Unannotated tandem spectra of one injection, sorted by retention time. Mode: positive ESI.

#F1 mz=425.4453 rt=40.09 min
m/z 257.281 / 7; 323.394 / 9; 335.383 / 6; 337.376 / 7; 365.190 / 25; 367.177 / 11; 369.312 / 27; 379.440 / 8; 383.313 / 9; 389.420 / 9; 393.358 / 8; 407.386 / 100; 408.448 / 57; 409.395 / 11.

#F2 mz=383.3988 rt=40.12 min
m/z 257.231 / 4; 271.285 / 10; 281.292 / 9; 284.293 / 15; 295.259 / 6; 323.306 / 12; 324.372 / 16; 333.402 / 4; 338.343 / 30; 347.378 / 10; 351.366 / 12; 355.406 / 10; 365.276 / 100; 366.338 / 20.

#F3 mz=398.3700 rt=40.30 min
m/z 111.111 / 8; 128.048 / 31; 199.037 / 9; 250.146 / 5; 285.252 / 6; 299.104 / 76; 309.219 / 4; 313.155 / 4; 337.130 / 5; 338.334 / 51; 368.407 / 35; 380.377 / 100; 381.316 / 74; 382.252 / 5.

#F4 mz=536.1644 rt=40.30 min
m/z 149.045 / 59; 167.055 / 22; 221.084 / 11; 223.063 / 9; 225.043 / 7; 239.095 / 7; 281.051 / 56; 299.061 / 100; 326.965 / 4; 341.017 / 6; 344.976 / 33; 359.028 / 14; 415.036 / 19; 417.856 / 4.

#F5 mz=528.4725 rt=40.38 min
m/z 443.268 / 27; 466.235 / 11; 467.272 / 12; 468.385 / 23; 469.241 / 22; 470.369 / 24; 471.195 / 13; 472.376 / 19; 473.324 / 20; 484.329 / 13; 493.333 / 21; 510.384 / 86; 511.272 / 100; 519.660 / 34.

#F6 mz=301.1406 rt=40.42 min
m/z 140.062 / 7; 157.133 / 6; 191.230 / 6; 217.257 / 11; 229.196 / 6; 231.286 / 6; 239.185 / 8; 240.248 / 29; 240.947 / 7; 255.275 / 100; 259.172 / 12; 273.338 / 6; 283.315 / 60; 284.224 / 18.

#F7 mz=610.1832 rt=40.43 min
m/z 149.045 / 16; 167.055 / 6; 221.084 / 24; 225.042 / 2; 239.095 / 15; 281.051 / 11; 285.009 / 28; 299.061 / 21; 344.976 / 6; 355.070 / 100; 400.984 / 9; 415.035 / 10; 418.995 / 7; 489.056 / 2.

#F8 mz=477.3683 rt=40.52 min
m/z 123.115 / 7; 151.113 / 7; 378.685 / 7; 389.412 / 6; 393.209 / 8; 416.758 / 7; 417.499 / 10; 419.260 / 14; 420.368 / 7; 421.355 / 20; 444.231 / 8; 458.776 / 12; 459.469 / 100; 460.407 / 35.

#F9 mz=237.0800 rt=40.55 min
m/z 116.968 / 52; 134.978 / 8; 152.989 / 2; 195.036 / 100; 237.083 / 15.

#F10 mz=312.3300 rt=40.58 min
m/z 97.053 / 11; 125.089 / 8; 135.113 / 7; 183.109 / 14; 226.054 / 6; 227.071 / 17; 231.225 / 6; 266.287 / 10; 268.212 / 5; 270.177 / 10; 276.325 / 13; 284.320 / 25; 294.290 / 100; 295.210 / 32.

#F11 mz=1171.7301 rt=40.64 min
m/z 556.627 / 47; 610.543 / 47; 830.381 / 56; 836.603 / 49; 851.935 / 85; 880.918 / 100; 990.905 / 44; 1025.844 / 49; 1070.602 / 40; 1087.311 / 83; 1111.675 / 85; 1134.855 / 52; 1153.457 / 40; 1154.741 / 54.

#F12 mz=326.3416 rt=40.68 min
m/z 132.171 / 23; 183.072 / 26; 251.079 / 8; 266.237 / 25; 267.081 / 11; 269.152 / 14; 270.334 / 8; 281.144 / 20; 282.175 / 9; 284.295 / 67; 290.319 / 16; 298.269 / 17; 308.258 / 100; 309.297 / 39.

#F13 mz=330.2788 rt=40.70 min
m/z 213.260 / 10; 244.920 / 7; 252.085 / 9; 254.102 / 8; 255.239 / 6; 270.140 / 29; 285.190 / 7; 286.159 / 7; 287.231 / 6; 288.244 / 19; 302.308 / 8; 305.894 / 7; 312.172 / 57; 313.200 / 100.

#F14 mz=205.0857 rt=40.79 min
m/z 91.033 / 5; 104.111 / 20; 105.113 / 14; 121.118 / 9; 130.088 / 25; 145.113 / 8; 147.041 / 14; 149.071 / 100; 163.080 / 90; 164.124 / 37; 175.190 / 8; 177.099 / 32; 187.211 / 53; 188.211 / 25.

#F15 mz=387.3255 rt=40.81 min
m/z 149.065 / 2; 163.148 / 1; 173.163 / 9; 201.158 / 100; 219.156 / 7; 233.233 / 1; 243.232 / 2; 255.137 / 2; 327.181 / 2; 329.242 / 2; 331.304 / 2; 351.345 / 1; 369.302 / 10; 370.332 / 5.

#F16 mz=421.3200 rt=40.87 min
m/z 155.035 / 12; 239.165 / 7; 275.282 / 19; 276.172 / 51; 277.149 / 52; 294.194 / 22; 295.254 / 28; 347.213 / 8; 361.252 / 17; 363.329 / 8; 375.334 / 8; 379.371 / 9; 403.345 / 100; 404.300 / 16.

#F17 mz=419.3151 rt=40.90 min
m/z 71.093 / 9; 85.103 / 24; 127.059 / 75; 141.166 / 2; 149.032 / 8; 167.034 / 1; 261.194 / 4; 275.093 / 100; 275.802 / 4; 289.267 / 4; 293.166 / 49; 363.409 / 1; 401.383 / 3.

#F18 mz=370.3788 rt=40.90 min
m/z 116.968 / 21; 118.983 / 4; 121.116 / 2; 186.851 / 2; 193.010 / 2; 195.036 / 100; 268.948 / 7; 300.327 / 4; 310.996 / 5; 312.324 / 6; 318.737 / 2; 329.008 / 4; 352.362 / 7; 367.994 / 2.

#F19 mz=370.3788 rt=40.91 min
m/z 195.016 / 11; 282.309 / 8; 285.052 / 8; 295.150 / 10; 307.244 / 9; 310.242 / 11; 311.270 / 14; 314.304 / 15; 328.112 / 10; 329.007 / 56; 338.231 / 9; 342.390 / 66; 352.332 / 100; 353.131 / 53.

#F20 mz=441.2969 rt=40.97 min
m/z 171.145 / 6; 185.108 / 7; 269.244 / 10; 283.236 / 7; 315.162 / 100; 329.253 / 8; 357.167 / 12; 381.413 / 24; 384.462 / 6; 385.355 / 7; 399.423 / 6; 405.401 / 6; 423.481 / 49; 424.339 / 21.

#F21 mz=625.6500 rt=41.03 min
m/z 312.366 / 54; 313.361 / 100; 314.367 / 60; 567.317 / 1; 569.492 / 2; 607.395 / 3; 608.391 / 1.

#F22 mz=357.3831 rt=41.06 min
m/z 97.101 / 49; 100.113 / 56; 171.017 / 46; 184.206 / 97; 209.079 / 61; 212.238 / 95; 240.270 / 45; 287.005 / 100; 312.326 / 72; 323.022 / 61; 327.344 / 71; 338.378 / 81; 339.301 / 47; 339.375 / 49.

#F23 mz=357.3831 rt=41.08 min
m/z 133.127 / 2; 189.121 / 2; 245.213 / 5; 269.157 / 2; 283.270 / 2; 297.274 / 3; 298.257 / 2; 301.307 / 3; 312.302 / 100; 313.067 / 5; 325.214 / 3; 327.335 / 2; 339.188 / 14; 340.267 / 5.

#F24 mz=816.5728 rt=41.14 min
m/z 184.026 / 10; 455.316 / 4; 492.659 / 4; 631.742 / 58; 662.613 / 18; 675.653 / 5; 731.596 / 17; 756.580 / 7; 757.575 / 9; 758.526 / 5; 780.801 / 11; 782.740 / 31; 798.667 / 100; 799.714 / 22.

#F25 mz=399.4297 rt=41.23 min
m/z 191.155 / 37; 231.140 / 20; 232.137 / 19; 255.204 / 34; 256.287 / 18; 299.196 / 47; 300.163 / 100; 314.995 / 29; 324.254 / 14; 341.126 / 24; 354.277 / 17; 382.342 / 93; 383.262 / 79; 399.430 / 20.

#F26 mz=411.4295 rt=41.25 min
m/z 217.103 / 8; 323.209 / 6; 327.256 / 9; 337.381 / 5; 349.076 / 5; 351.277 / 27; 353.284 / 10; 368.346 / 7; 369.319 / 12; 375.437 / 12; 381.399 / 5; 383.469 / 8; 393.401 / 100; 394.480 / 18.

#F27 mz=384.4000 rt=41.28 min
m/z 103.035 / 36; 175.142 / 29; 298.715 / 4; 300.291 / 5; 323.309 / 100; 324.372 / 27; 337.361 / 23; 338.362 / 25; 348.389 / 4; 349.387 / 4; 354.398 / 10; 356.405 / 19; 366.350 / 94; 367.384 / 36.

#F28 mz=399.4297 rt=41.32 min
m/z 129.074 / 4; 199.023 / 14; 231.124 / 11; 255.126 / 32; 273.231 / 8; 299.146 / 100; 300.094 / 5; 311.057 / 3; 339.234 / 3; 353.314 / 8; 363.207 / 3; 369.437 / 5; 381.237 / 28; 382.211 / 10.

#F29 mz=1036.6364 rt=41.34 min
m/z 527.226 / 4; 874.651 / 100; 875.654 / 49.

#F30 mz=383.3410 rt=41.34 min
m/z 382.300 / 1; 382.330 / 1; 382.440 / 45; 383.147 / 1; 383.215 / 1; 383.237 / 1; 383.341 / 100; 383.444 / 13.

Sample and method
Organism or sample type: Homo sapiens
MS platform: LTQ Orbitrap Velos
Run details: treatment: icMERS-CoV infection; time: 0 h; extract: MPLEx chloroform/methanol, organic phase; method: lipidomics, positive mode, LTQ Orbitrap Velos, HSS T3 column; material: primary human airway epithelial cells
Project: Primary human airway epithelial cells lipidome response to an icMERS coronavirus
